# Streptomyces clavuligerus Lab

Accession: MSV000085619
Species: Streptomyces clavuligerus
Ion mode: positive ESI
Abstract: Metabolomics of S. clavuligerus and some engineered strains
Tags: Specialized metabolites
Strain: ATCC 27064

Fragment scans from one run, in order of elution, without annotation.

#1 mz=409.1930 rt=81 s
70.066 3
88.076 2
97.077 4
98.061 4
110.072 3
123.011 2
136.076 3
139.098 30
140.102 15
163.098 4
164.101 4
181.109 100
182.112 97
199.119 23
200.122 23
210.080 63
211.083 8
214.049 2
265.999 4
282.010 2
284.010 23
326.020 4
386.041 3

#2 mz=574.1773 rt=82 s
144.993 7
185.042 9
203.053 18
232.061 100
365.105 57

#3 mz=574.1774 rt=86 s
72.081 7
144.993 9
185.042 9
186.046 3
203.053 17
204.056 8
210.079 4
232.062 100
233.065 58
233.113 5
365.106 39
366.109 56

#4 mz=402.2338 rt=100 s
70.066 15
72.082 7
84.045 4
84.081 5
86.097 2
88.076 2
105.001 3
112.088 2
115.087 2
116.071 6
123.012 2
139.098 2
158.092 3
175.119 8
177.022 3
181.109 8
182.112 7
194.049 4
199.120 2
204.123 23
205.127 21
210.080 100
274.187 3

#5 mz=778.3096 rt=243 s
126.055 5
138.055 16
139.058 4
144.066 2
152.057 100
153.061 20
154.062 3
168.066 4
186.076 4
204.087 8
205.090 4
206.092 2

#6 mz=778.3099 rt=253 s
126.055 5
138.055 15
139.059 4
144.065 2
152.057 100
153.061 20
154.062 3
168.065 4
186.076 4
204.087 10
205.090 4
206.092 2

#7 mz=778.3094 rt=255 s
126.055 5
138.055 15
139.058 4
144.066 2
152.057 100
153.061 20
154.062 3
168.066 4
186.076 4
204.087 9
205.090 4
206.092 2

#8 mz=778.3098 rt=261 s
126.055 5
138.055 14
139.059 5
144.066 2
152.057 100
153.061 20
154.062 3
168.066 4
186.076 3
204.087 9
205.090 3
206.092 2

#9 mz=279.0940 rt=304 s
70.066 1
84.045 11
102.055 2
104.053 14
130.050 3
133.032 13
150.058 18
168.066 2
173.052 3
201.046 3
216.069 2
219.057 57
262.074 2
279.093 100

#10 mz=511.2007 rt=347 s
70.066 4
84.045 3
120.081 2
126.055 5
138.055 10
168.066 2
180.063 27
186.075 3
239.100 34
267.095 100

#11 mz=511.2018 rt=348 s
110.072 2
126.055 2
138.054 6
144.066 2
163.084 3
180.063 32
186.076 2
204.087 4
239.100 34
267.095 100

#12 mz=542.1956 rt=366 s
70.066 4
138.053 3
163.084 3
180.063 27
239.100 32
267.095 100
298.089 3

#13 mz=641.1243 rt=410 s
98.976 26
116.986 21
134.997 8
143.002 16
158.997 4
161.012 32
170.997 27
179.023 4
182.997 24
189.007 34
201.007 44
213.007 7
219.018 11
231.017 34
243.018 5
249.028 100
267.039 8
279.038 7
291.039 64
303.038 15
321.049 9
339.060 7
345.049 27
393.071 21
435.088 5
453.092 35
623.109 8
641.128 7

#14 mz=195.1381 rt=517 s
70.066 85
71.050 42
72.082 61
81.071 83
84.045 44
84.082 55
85.066 100
86.069 69
91.055 74
93.070 54
95.086 79
97.065 55
98.060 45
105.070 72
107.086 49
109.101 79
119.086 61
123.081 62
133.101 74
134.097 44
137.060 61
137.096 79
138.055 88
151.076 43
151.087 48
151.112 66
179.107 61
179.121 74

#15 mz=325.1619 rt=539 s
70.066 18
72.081 7
79.055 9
81.071 17
84.045 7
84.081 13
85.029 18
86.097 11
91.055 8
93.070 12
95.086 15
97.029 9
105.070 8
107.086 8
116.071 12
120.081 17
121.101 9
123.081 7
128.053 7
132.012 10
149.097 7
172.043 7
188.995 8
283.037 10
289.181 11
307.126 8
307.192 8
325.167 100

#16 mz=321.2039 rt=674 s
70.066 6
79.055 6
81.070 12
93.070 15
95.086 14
105.070 9
107.086 13
109.102 15
117.070 5
119.086 10
120.081 7
121.101 13
123.081 5
123.117 6
135.081 5
137.096 5
146.061 6
147.117 6
149.133 6
161.132 5
175.062 6
231.123 16
275.018 6
277.129 10
303.097 5
303.198 5
303.231 15
321.204 100

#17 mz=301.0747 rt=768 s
81.071 12
83.086 5
84.947 4
93.071 8
95.086 9
105.071 9
107.086 9
109.102 5
119.086 10
121.102 10
123.117 8
131.086 11
133.102 8
145.102 6
147.117 6
149.132 5
157.102 6
159.117 6
165.968 5
173.134 7
199.150 8
227.183 5
241.195 6
255.211 11
273.221 4
274.237 6
283.243 9
301.076 100

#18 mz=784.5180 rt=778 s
86.097 21
125.000 12
184.073 100

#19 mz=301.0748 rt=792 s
93.071 4
95.086 8
116.083 3
117.053 3
119.086 5
145.102 4
159.119 4
162.130 3
220.173 4
255.175 4
273.232 4
283.206 3
301.076 100

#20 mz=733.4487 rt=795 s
81.071 27
83.061 26
95.086 29
107.086 39
109.101 29
125.096 82
137.080 26
149.096 64
171.102 33
184.073 97
327.727 27
477.304 33
564.270 33
717.441 100

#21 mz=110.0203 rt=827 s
72.938 4
77.999 11
82.066 3
87.005 100
90.948 4
96.010 9

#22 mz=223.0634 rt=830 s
79.055 20
81.070 26
83.050 16
93.071 17
95.049 18
95.086 40
107.086 30
109.101 39
120.081 37
121.101 28
123.081 46
137.096 18
165.091 16
195.115 46
223.063 100

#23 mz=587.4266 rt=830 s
387.214 10
569.417 16
587.426 100

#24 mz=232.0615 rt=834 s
144.993 15
147.003 1
188.066 2
190.993 21
232.061 100

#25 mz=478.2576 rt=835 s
78.960 3
81.071 2
95.086 3
99.045 2
117.055 2
152.996 30
162.038 3
192.110 2
220.172 2
300.227 19
360.241 3
370.233 83
381.868 2
433.205 4
437.194 5
478.259 100

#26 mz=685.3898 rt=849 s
95.086 3
109.102 3
163.073 4
233.115 5
313.177 3
357.203 3
371.219 3
381.239 4
399.250 3
409.235 6
425.229 4
427.250 3
443.241 3
451.281 3
453.225 11
471.236 16
503.261 20
521.324 5
539.335 5
547.302 3
565.313 6
583.323 8
591.367 3
597.380 3
599.331 3
609.374 3
635.356 18
653.366 100

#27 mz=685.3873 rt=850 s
81.071 3
109.102 3
163.073 4
233.115 5
333.204 3
339.194 3
369.204 2
381.239 4
399.253 3
409.235 7
425.229 5
427.249 3
443.240 3
451.280 2
453.226 10
471.236 17
485.251 3
503.261 21
521.323 6
539.336 5
565.314 7
583.324 10
591.366 4
597.372 2
599.331 3
617.340 3
635.356 17
653.367 100

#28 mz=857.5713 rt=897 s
79.055 9
81.071 15
83.086 10
91.919 5
93.071 12
95.086 14
97.102 7
105.070 6
107.086 7
109.102 11
125.097 6
235.209 5
319.224 5
333.210 5
335.222 11
499.343 7
811.576 37
857.575 100

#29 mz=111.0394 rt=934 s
78.999 2
79.018 2
83.050 5
87.005 3
88.005 100
97.010 43
